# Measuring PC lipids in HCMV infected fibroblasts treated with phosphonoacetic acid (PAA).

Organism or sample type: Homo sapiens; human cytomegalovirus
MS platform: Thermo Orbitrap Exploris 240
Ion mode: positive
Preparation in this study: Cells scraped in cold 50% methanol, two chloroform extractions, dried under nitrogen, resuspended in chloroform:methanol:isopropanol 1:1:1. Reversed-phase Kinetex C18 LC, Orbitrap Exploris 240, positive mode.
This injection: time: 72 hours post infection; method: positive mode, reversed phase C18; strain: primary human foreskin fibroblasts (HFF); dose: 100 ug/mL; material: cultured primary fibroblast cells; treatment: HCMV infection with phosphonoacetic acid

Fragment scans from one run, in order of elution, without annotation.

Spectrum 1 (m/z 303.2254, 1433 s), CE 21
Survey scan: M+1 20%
MZ  rel. int.
102.1278  497
130.9423  231
203.0857  1000
244.8121  208

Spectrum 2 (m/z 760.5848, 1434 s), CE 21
MZ  rel. int.
149.0450  413
167.0558  261
184.0731  1000
221.0845  360
225.0437  261
281.0522  248
299.0621  697
300.0628  467
301.0594  502
343.0158  184
355.0693  212
357.0675  243
359.0278  329
416.0371  348
429.0876  250
431.0861  246
505.1045  242
760.5853  798

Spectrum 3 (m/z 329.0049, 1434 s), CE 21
MZ  rel. int.
51.1199  138
56.8023  150
57.2843  159
60.7244  119
61.5007  143
90.2699  147
135.7201  141
169.4328  132
181.8585  149
203.0853  1000

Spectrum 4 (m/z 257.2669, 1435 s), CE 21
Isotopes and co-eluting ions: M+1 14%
MZ  rel. int.
69.9511  67
129.8670  79
143.1235  79
152.9303  78
173.9638  71
177.8077  83
178.7894  73
203.0850  521
257.2668  1000

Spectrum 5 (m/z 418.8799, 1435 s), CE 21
MZ  rel. int.
203.0855  1000
204.7641  143
208.1322  182
272.6993  142
407.1476  150
415.9501  144
418.8800  182

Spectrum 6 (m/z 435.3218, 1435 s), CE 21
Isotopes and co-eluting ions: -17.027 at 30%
MZ  rel. int.
81.9836  930
110.8673  854
117.8594  1000
222.0143  968
391.0936  938
392.8034  994

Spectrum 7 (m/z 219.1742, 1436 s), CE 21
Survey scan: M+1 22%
MZ  rel. int.
176.7955  73
203.0850  490
219.1745  1000

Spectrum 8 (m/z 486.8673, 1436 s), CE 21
MZ  rel. int.
129.1521  146
203.0853  1000
357.8683  110
375.9236  116

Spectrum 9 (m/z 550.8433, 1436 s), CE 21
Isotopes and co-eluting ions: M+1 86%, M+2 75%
MZ  rel. int.
66.9983  126
167.1428  95
203.0853  1000
254.7784  125
480.9801  109
538.1647  112

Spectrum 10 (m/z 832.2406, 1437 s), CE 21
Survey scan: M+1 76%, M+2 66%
MZ  rel. int.
221.0847  100
239.0948  102
281.0513  117
299.0618  169
355.0699  609
359.0288  55
415.0374  70
561.7505  51
570.4444  58
623.5786  63
832.2396  1000

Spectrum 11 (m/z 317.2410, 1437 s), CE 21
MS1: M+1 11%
MZ  rel. int.
51.9109  137
102.1277  548
202.0654  241
203.0851  1000
286.7137  134

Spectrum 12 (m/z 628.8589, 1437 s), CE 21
MZ  rel. int.
76.9736  779
80.9078  823
84.9495  845
148.9903  1000
215.0447  808
254.7189  926
334.3550  805
388.0325  897
